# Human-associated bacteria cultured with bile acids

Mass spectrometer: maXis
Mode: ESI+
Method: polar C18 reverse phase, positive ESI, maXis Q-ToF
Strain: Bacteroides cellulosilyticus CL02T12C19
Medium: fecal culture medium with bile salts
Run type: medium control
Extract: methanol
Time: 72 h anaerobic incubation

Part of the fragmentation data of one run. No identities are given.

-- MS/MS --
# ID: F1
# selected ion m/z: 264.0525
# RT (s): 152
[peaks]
132.010|100;
86.005|80;
120.079|16;
136.073|10;
91.053|8;
133.011|6;
134.008|5;
132.081|5;
220.090|3;
87.043|3

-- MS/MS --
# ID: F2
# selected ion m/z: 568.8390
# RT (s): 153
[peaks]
230.114|100;
399.226|27;
129.101|26;
229.152|23;
86.096|21;
213.088|16;
286.176|16;
155.080|14;
226.119|14;
468.242|14

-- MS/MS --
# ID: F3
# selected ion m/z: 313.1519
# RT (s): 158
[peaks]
120.079|100;
86.095|14;
84.043|12;
267.133|9;
159.093|8;
234.096|8;
130.063|6;
157.137|6;
229.042|6;
125.073|6

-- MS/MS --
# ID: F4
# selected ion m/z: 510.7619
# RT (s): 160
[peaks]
188.068|100;
159.091|48;
146.060|36;
183.150|31;
120.078|29;
205.092|29;
475.253|25;
129.101|24;
288.204|24;
104.054|20

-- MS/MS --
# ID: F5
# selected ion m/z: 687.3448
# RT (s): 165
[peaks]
219.147|100;
120.080|56;
247.144|46;
86.095|31;
657.322|22;
229.118|22;
197.122|20;
229.150|20;
318.178|20;
665.384|19

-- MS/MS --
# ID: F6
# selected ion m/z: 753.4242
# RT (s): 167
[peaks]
344.181|100;
588.306|55;
86.095|33;
215.138|32;
491.263|17;
465.222|16;
245.124|16;
340.159|16;
357.196|14;
653.372|14

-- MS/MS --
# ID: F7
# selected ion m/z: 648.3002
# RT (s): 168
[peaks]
615.978|100;
615.645|75;
600.962|59;
86.095|54;
648.297|52;
572.273|42;
610.316|38;
616.317|38;
219.152|35;
595.299|32

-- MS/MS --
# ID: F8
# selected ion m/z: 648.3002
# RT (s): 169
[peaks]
615.640|100;
615.980|82;
86.094|68;
219.148|64;
572.599|61;
610.303|52;
609.634|44;
600.625|43;
87.054|41;
573.278|35

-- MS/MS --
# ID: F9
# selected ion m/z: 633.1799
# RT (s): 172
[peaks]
633.178|100;
303.085|18;
331.099|17;
483.110|8;
153.018|4;
325.071|4;
487.118|4;
284.126|3;
377.053|3;
395.060|3

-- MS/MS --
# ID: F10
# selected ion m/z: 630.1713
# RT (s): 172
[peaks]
303.086|100;
331.100|72;
476.115|67;
419.061|22;
304.087|22;
325.071|19;
85.026|18;
153.017|18;
487.119|16;
401.084|14

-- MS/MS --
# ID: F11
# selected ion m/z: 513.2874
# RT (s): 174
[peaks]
245.115|100;
246.113|34;
342.179|29;
455.257|25;
120.079|23;
472.296|21;
84.047|21;
358.215|19;
195.111|14;
171.147|14

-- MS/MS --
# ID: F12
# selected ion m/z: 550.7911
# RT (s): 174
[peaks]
230.111|100;
365.219|41;
519.317|30;
337.218|25;
217.138|22;
231.117|21;
84.041|20;
460.864|18;
360.192|17;
374.236|16

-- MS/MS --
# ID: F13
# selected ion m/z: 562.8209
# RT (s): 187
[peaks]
120.081|100;
344.183|99;
472.295|89;
227.103|81;
171.151|69;
342.187|62;
455.269|61;
199.108|60;
195.114|56;
427.264|56

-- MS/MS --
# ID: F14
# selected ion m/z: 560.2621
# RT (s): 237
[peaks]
560.262|100;
558.249|11;
337.253|7;
554.234|4;
216.917|3;
557.238|3;
222.905|3;
317.152|3;
352.853|3;
539.235|3

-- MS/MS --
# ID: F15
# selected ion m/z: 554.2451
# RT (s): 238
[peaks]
554.243|100;
536.227|11;
518.220|5;
538.226|5;
537.238|4;
500.210|3;
84.043|3;
463.953|2;
512.385|2;
322.873|2

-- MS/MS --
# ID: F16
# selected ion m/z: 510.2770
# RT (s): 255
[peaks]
510.281|100;
456.245|18;
475.269|18;
474.265|11;
465.233|10;
241.167|9;
508.271|9;
296.214|9;
115.957|8;
347.094|8

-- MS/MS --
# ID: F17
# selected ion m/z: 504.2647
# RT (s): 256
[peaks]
504.262|100;
486.261|19;
87.100|9;
251.720|9;
351.875|8;
469.252|7;
190.117|7;
481.704|7;
277.008|7;
455.256|7

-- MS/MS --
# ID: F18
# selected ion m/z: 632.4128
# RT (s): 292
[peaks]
355.263|100;
356.267|29;
465.252|22;
373.273|17;
447.242|15;
431.275|13;
466.255|9;
483.262|6;
374.276|5;
357.269|4

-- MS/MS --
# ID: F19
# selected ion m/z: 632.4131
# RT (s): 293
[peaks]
355.263|100;
356.266|27;
465.253|24;
373.273|19;
431.275|14;
447.242|12;
466.256|8;
448.242|7;
483.262|7;
374.278|5

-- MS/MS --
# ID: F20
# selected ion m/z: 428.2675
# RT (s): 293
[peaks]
355.263|100;
356.265|33;
245.153|6;
373.273|6;
411.222|6;
337.253|5;
213.162|3;
147.115|3;
159.116|3;
135.116|3

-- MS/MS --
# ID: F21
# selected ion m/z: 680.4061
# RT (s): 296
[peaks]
355.262|100;
373.273|52;
356.264|35;
374.275|14;
632.419|14;
651.382|13;
447.250|13;
632.914|11;
465.248|10;
624.375|8

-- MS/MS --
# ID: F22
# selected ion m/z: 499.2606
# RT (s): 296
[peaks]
453.259|100;
454.259|25;
355.258|12;
471.269|9;
435.245|9;
447.249|5;
455.272|5;
456.744|5;
143.085|4;
483.178|3

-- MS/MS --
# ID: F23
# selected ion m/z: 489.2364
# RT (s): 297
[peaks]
447.241|100;
465.249|93;
431.272|33;
466.257|25;
411.222|21;
438.230|20;
483.269|17;
453.251|15;
429.223|14;
403.093|13

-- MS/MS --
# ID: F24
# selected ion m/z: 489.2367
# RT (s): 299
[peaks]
465.255|100;
447.243|54;
453.263|35;
431.281|26;
438.741|14;
441.857|13;
211.144|12;
337.261|11;
280.071|11;
448.259|9

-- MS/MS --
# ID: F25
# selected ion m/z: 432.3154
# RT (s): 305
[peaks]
159.120|100;
175.145|85;
211.152|75;
123.119|52;
322.372|52;
413.229|52;
162.013|51;
413.266|48;
363.130|46;
238.893|43

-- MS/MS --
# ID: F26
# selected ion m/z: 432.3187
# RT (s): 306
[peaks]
159.116|100;
203.147|97;
318.207|94;
133.098|86;
339.262|82;
211.155|75;
289.037|72;
298.229|72;
154.124|71;
135.114|69

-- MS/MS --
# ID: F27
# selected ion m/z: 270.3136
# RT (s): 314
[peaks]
270.316|100;
186.222|56;
102.125|36;
201.990|19;
123.078|15;
144.940|15;
135.117|14;
175.068|14;
173.131|13;
85.100|12

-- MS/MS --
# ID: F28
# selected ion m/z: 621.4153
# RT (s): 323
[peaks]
540.006|100;
477.990|42;
558.017|40;
393.972|26;
475.992|26;
455.986|17;
541.014|15;
331.951|12;
413.975|11;
351.957|9

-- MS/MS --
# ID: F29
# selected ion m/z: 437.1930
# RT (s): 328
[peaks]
355.180|100;
109.102|96;
335.868|96;
182.997|92;
229.045|92;
435.252|90;
222.926|88;
303.125|83;
234.030|81;
192.909|77

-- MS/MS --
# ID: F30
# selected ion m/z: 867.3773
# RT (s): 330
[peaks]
453.167|100;
454.170|29;
455.178|19;
201.122|14;
766.862|9;
139.135|8;
351.240|8;
251.125|8;
230.113|7;
231.119|7

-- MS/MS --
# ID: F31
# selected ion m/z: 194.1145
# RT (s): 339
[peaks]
135.043|100;
107.048|78;
136.046|20;
194.116|15;
81.035|11;
159.053|10;
109.937|8;
142.998|8;
108.049|8;
101.946|6

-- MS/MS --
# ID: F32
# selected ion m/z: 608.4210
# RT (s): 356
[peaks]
357.279|100;
358.281|28;
449.257|25;
431.246|15;
467.268|11;
450.260|7;
468.269|5;
412.275|5;
403.266|5;
215.177|5

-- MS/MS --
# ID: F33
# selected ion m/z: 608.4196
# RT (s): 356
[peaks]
357.278|100;
358.282|34;
449.259|24;
431.246|15;
467.270|15;
450.259|6;
359.283|5;
215.181|5;
608.412|5;
321.260|5

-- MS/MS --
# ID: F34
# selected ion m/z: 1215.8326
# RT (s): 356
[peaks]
823.541|100;
824.545|47;
825.548|16;
829.557|14;
437.266|7;
431.256|5;
830.568|3;
826.552|3

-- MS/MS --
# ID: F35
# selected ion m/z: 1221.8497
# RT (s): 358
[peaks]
829.558|100;
437.264|54;
830.562|48;
825.547|20;
438.266|15;
824.541|15;
831.564|14;
826.551|7;
823.546|5;
827.542|4

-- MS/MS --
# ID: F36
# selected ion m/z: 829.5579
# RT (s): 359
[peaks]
437.263|100;
437.194|37;
829.556|30;
438.266|26;
415.283|15;
438.200|9;
825.551|9;
357.291|7;
456.291|6;
455.275|6

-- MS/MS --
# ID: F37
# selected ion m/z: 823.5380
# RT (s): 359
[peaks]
823.544|100;
437.264|42;
431.255|24;
627.900|14;
627.396|10;
609.398|8;
437.198|7;
415.318|7;
416.277|6;
449.256|6

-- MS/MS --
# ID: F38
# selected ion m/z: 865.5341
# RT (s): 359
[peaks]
473.239|100;
437.260|46;
475.243|42;
474.239|29;
321.054|16;
80.945|15;
476.247|12;
415.196|9;
671.390|8;
357.285|8

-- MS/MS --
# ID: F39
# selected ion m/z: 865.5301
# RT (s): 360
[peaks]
473.240|100;
475.240|35;
437.271|22;
474.249|18;
80.945|16;
436.273|10;
476.797|9;
476.246|7;
257.230|7;
824.522|7

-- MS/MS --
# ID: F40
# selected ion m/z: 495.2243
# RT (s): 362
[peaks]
437.261|100;
438.269|17;
90.978|17;
333.198|13;
449.262|13;
425.259|12;
176.061|11;
435.305|11;
459.218|11;
397.267|10

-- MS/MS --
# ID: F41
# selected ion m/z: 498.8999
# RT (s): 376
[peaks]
184.072|100;
104.105|18;
86.095|12;
496.341|12;
124.996|9;
313.270|8;
497.349|6;
258.108|5;
185.074|5;
307.271|3

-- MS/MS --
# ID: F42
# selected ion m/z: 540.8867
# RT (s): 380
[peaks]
264.267|100;
200.957|42;
485.263|23;
232.912|13;
303.031|12;
265.269|12;
223.094|11;
157.084|11;
521.545|11;
337.956|10

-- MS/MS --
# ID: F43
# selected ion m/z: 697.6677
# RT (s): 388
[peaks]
360.325|100;
361.325|35;
226.951|20;
695.406|10;
158.963|9;
361.242|8;
216.944|7;
159.111|7;
184.067|7;
352.887|7

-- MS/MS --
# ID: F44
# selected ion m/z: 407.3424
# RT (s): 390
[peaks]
407.341|100;
182.084|7;
183.049|4;
349.122|4;
171.007|4;
200.959|3;
319.090|3;
184.883|3;
364.206|2;
235.078|2

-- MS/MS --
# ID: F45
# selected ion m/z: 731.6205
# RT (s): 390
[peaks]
184.073|100;
185.076|15;
200.952|15;
226.952|11;
675.336|7;
559.238|6;
218.840|6;
89.059|5;
421.237|5;
561.502|4

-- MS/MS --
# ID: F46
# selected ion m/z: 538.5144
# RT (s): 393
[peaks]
264.269|100;
265.271|28;
200.951|17;
282.275|17;
252.265|13;
82.064|5;
256.261|5;
90.975|5;
81.071|5;
123.042|4

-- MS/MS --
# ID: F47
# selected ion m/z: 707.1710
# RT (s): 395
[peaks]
184.073|100;
200.952|32;
185.077|17;
707.181|17;
128.949|14;
158.962|12;
336.926|9;
187.964|8;
568.770|8;
264.267|7

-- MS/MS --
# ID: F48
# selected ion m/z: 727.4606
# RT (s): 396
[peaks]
184.072|100;
727.458|58;
542.495|22;
320.863|20;
666.479|19;
252.874|17;
158.963|16;
144.133|14;
439.236|14;
86.096|13

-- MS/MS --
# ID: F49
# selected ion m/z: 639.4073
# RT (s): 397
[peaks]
639.406|100;
200.946|10;
184.887|9;
508.404|9;
252.282|7;
399.219|7;
451.016|7;
301.137|7;
364.181|7;
407.016|7

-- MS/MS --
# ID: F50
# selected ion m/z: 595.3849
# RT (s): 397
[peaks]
595.386|100;
90.976|19;
200.955|16;
190.934|14;
312.321|13;
184.889|13;
216.946|13;
311.296|12;
95.046|12;
252.875|12

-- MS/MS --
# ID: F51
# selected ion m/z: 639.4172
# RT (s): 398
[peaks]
174.951|100;
158.964|94;
97.064|78;
184.891|71;
90.977|68;
300.959|64;
238.922|62;
636.163|61;
243.008|58;
345.236|58

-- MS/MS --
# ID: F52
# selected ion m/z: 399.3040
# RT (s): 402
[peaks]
397.303|100;
219.135|77;
261.079|77;
361.238|75;
397.262|73;
184.887|71;
396.325|48

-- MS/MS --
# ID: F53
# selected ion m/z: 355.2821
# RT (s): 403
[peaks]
355.281|100;
133.064|11;
143.090|9;
96.994|9;
91.022|8;
149.061|8;
161.127|8;
282.274|7;
131.051|7;
184.073|7

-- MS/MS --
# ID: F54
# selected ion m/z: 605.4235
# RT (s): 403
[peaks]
200.952|100;
605.423|68;
336.934|31;
128.953|11;
224.882|10;
403.231|10;
264.267|9;
336.288|9;
243.165|8;
399.232|8

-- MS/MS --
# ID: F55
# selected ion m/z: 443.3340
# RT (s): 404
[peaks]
443.333|100;
184.895|22;
128.953|18;
264.273|12;
123.079|10;
363.977|10;
441.225|10;
262.871|10;
359.214|9;
305.241|8

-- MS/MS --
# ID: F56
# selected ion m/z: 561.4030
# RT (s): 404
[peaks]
561.398|100;
559.507|18;
226.947|15;
505.427|14;
250.881|11;
559.391|11;
400.774|10;
447.200|10;
558.592|10;
499.281|9

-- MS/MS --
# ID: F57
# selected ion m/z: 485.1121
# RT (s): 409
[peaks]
184.890|100;
451.712|91;
356.214|84;
182.110|80;
306.991|76;
312.295|69;
95.046|67;
437.266|67;
305.146|65;
82.942|64

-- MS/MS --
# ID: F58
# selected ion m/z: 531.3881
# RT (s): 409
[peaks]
531.382|100;
89.979|13;
175.143|11;
207.107|10;
302.858|9;
256.268|9;
487.349|9;
161.134|9;
190.921|8;
236.933|8

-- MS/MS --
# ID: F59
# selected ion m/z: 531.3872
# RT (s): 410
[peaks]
531.388|100;
200.952|11;
90.976|9;
120.986|9;
226.947|7;
283.267|7;
158.966|7;
268.264|7;
189.050|6;
184.885|6

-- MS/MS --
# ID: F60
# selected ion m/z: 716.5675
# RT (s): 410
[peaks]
264.268|100;
184.072|41;
252.269|24;
265.269|21;
518.492|21;
378.914|19;
519.500|17;
506.493|14;
536.499|12;
520.510|8
